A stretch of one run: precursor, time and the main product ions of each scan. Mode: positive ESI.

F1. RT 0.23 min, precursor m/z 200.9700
++++ [over 50%] | 190.989
+++ [15 to 50%] | 134.999	162.994	200.973
++ [4 to 15%] | 84.960	141.102	153.010	172.978	191.990

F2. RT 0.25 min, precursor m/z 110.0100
++++ [over 50%] | 100.024	105.003
+++ [15 to 50%] | 68.983	86.993
++ [4 to 15%] | 82.014	106.004

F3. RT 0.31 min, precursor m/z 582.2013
++++ [over 50%] | 379.123	582.205
++ [4 to 15%] | 100.009	115.970	140.940	146.167	226.070	287.116	422.865

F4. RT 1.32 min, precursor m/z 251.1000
++++ [over 50%] | 233.092	251.104
+++ [15 to 50%] | 86.096	207.077
++ [4 to 15%] | 61.066	120.119	205.097

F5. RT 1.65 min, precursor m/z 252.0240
++++ [over 50%] | 252.025
+++ [15 to 50%] | 207.077	233.091
++ [4 to 15%] | 98.078	132.007	163.088	226.046	234.096

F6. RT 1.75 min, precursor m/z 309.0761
++++ [over 50%] | 208.029
+++ [15 to 50%] | 309.075
++ [4 to 15%] | 65.066	67.057	265.049

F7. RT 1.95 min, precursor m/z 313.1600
++++ [over 50%] | 313.162
+++ [15 to 50%] | 84.081	148.023
++ [4 to 15%] | 56.027	109.028	149.027	248.169	251.182

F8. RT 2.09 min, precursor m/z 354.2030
++++ [over 50%] | 354.203
++ [4 to 15%] | 70.066	84.081	94.908	193.032	252.034

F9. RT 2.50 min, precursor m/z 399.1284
++++ [over 50%] | 399.124
+++ [15 to 50%] | 157.061
++ [4 to 15%] | 72.082	84.081	86.097	110.071	130.086	149.959	156.077	235.108

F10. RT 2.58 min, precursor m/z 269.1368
++++ [over 50%] | 269.136
++ [4 to 15%] | 70.065	72.081	79.055	81.070	84.081	105.070	110.071	145.101	159.118	187.148	195.116	223.146	251.180
+ [up to 4%] | 84.023

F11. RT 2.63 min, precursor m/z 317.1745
++++ [over 50%] | 271.170	289.180	317.179
+++ [15 to 50%] | 81.070	95.086	109.101	137.096	225.165	227.180	243.174	245.190	271.107
++ [4 to 15%] | 91.055	93.070	105.070	119.086	121.065	121.101	123.045	131.085	133.101	135.117	145.101	161.096	253.159	261.185	299.166	299.200

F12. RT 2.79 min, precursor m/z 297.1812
++++ [over 50%] | 139.050	297.179
++ [4 to 15%] | 56.070	70.065	72.081	81.070	84.081	86.097	169.099	208.061	279.209	280.158	293.703

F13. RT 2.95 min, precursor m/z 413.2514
++++ [over 50%] | 413.253
++ [4 to 15%] | 70.065	72.081	84.081	86.097	99.999	114.067	370.095

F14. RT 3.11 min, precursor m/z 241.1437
++++ [over 50%] | 69.034	69.070	84.081	93.070	95.086	105.070	107.086	111.081	145.101	241.142
+++ [15 to 50%] | 83.086	106.027	131.085	195.137

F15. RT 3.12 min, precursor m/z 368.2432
++++ [over 50%] | 332.222	350.234	368.246
+++ [15 to 50%] | 290.211
++ [4 to 15%] | 63.913	70.065	84.081	151.889	152.175	202.985	220.877	239.119	314.209	333.227

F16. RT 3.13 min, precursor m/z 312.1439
++++ [over 50%] | 124.076	312.142
+++ [15 to 50%] | 138.092	164.071	166.086	234.114	294.133
++ [4 to 15%] | 70.066	84.081	93.070	95.086	125.096	126.091	136.075	149.060	172.120	228.048	239.119	276.122	294.179

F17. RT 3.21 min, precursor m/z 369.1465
++++ [over 50%] | 369.147
+++ [15 to 50%] | 84.081
++ [4 to 15%] | 95.899	239.082

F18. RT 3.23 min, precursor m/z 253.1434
++++ [over 50%] | 121.065	139.075	193.123	217.123	253.141
+++ [15 to 50%] | 81.070	93.070	95.049	95.086	97.065	109.065	123.044	127.076	147.117	161.133	171.117	175.112	189.127	199.112	207.138	208.098	235.133
++ [4 to 15%] | 105.070	107.085	119.086	133.101	135.080	157.102

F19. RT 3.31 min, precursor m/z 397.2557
++++ [over 50%] | 397.259
+++ [15 to 50%] | 272.129
++ [4 to 15%] | 264.194	266.872	273.126	289.798	290.759

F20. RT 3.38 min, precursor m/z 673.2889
++++ [over 50%] | 344.173	361.116
+++ [15 to 50%] | 163.061	204.064	205.071	329.147	343.165	501.187
++ [4 to 15%] | 227.055	285.159	317.126	319.106	345.176	393.143	641.258	673.289

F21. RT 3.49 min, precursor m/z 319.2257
++++ [over 50%] | 148.076	166.086	194.081
+++ [15 to 50%] | 273.160
++ [4 to 15%] | 124.076	149.079	167.090	301.154

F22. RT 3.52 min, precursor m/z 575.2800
++++ [over 50%] | 140.071	148.076	287.139
+++ [15 to 50%] | 122.060	289.155	309.123
++ [4 to 15%] | 149.080	229.134	280.889	305.152	311.139	312.146	450.206	546.631

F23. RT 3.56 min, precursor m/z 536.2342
++++ [over 50%] | 536.235
+++ [15 to 50%] | 500.215
++ [4 to 15%] | 184.074	361.029	411.251	518.227
+ [up to 4%] | 57.023	66.986	79.019	216.188	486.869	501.544

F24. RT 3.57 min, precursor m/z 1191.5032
++++ [over 50%] | 337.253	462.268
+++ [15 to 50%] | 126.022	208.066	209.133	319.241	480.279
++ [4 to 15%] | 51.023	59.967	65.092	82.963	114.858	185.133	213.164	225.266	227.143	277.960	433.692	631.536	786.134	856.311

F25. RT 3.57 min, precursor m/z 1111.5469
++++ [over 50%] | 126.022	462.268
+++ [15 to 50%] | 208.065	209.133	227.143	319.243	337.253	480.277
++ [4 to 15%] | 159.117	181.085	463.273	568.299

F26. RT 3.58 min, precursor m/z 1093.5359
++++ [over 50%] | 337.253	462.269
+++ [15 to 50%] | 126.022	209.134	319.242
++ [4 to 15%] | 92.005	159.117	160.104	168.864	197.778	208.064	227.144	227.179	385.777	480.277	480.942	920.166

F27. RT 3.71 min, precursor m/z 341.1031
++++ [over 50%] | 341.103
+++ [15 to 50%] | 69.070	79.055	81.070	83.086	84.081	95.086	97.101	105.071	107.086	109.065	109.101	112.921	131.086	167.071	171.117	239.846	248.761	305.174	322.170
++ [4 to 15%] | 67.055	75.890

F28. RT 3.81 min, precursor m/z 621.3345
++++ [over 50%] | 166.086	373.176
+++ [15 to 50%] | 124.076	297.124	311.139	313.155	337.118	339.135	436.220	464.218	465.225
++ [4 to 15%] | 148.076	164.071	174.055	269.128	271.144	279.113	299.140	310.131	314.162	333.182	338.125	346.191	348.208	374.178	406.215	478.200	479.204

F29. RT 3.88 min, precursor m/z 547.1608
++++ [over 50%] | 137.060	411.109
++ [4 to 15%] | 66.050	114.091	121.966	146.836	317.390	351.090

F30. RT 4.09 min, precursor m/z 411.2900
++++ [over 50%] | 93.070	105.070	107.086	411.289
+++ [15 to 50%] | 69.070	72.081	81.070	84.081	94.079	95.086	104.986	133.101	159.117	171.118	177.055	201.059	349.233	358.027	375.267	393.226	393.279

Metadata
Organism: Mus musculus
Instrument: Q Exactive
Study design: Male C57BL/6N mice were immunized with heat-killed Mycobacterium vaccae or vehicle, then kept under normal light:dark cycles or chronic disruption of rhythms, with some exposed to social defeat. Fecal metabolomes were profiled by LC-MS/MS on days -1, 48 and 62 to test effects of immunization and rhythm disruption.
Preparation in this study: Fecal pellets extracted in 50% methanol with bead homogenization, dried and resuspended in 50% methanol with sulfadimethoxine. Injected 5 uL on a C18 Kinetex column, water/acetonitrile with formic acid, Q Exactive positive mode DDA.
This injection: time: day 62; social defeat: SD; latitude and longitude as deposited: 40.10 N, 107.25 W; material: feces; treatment: vehicle (borate-buffered saline); strain: C57BL/6N; setting: chronic disruption of rhythms; method: C18 reverse phase, positive mode, Q Exactive
Dataset: ONR Primary - Stool
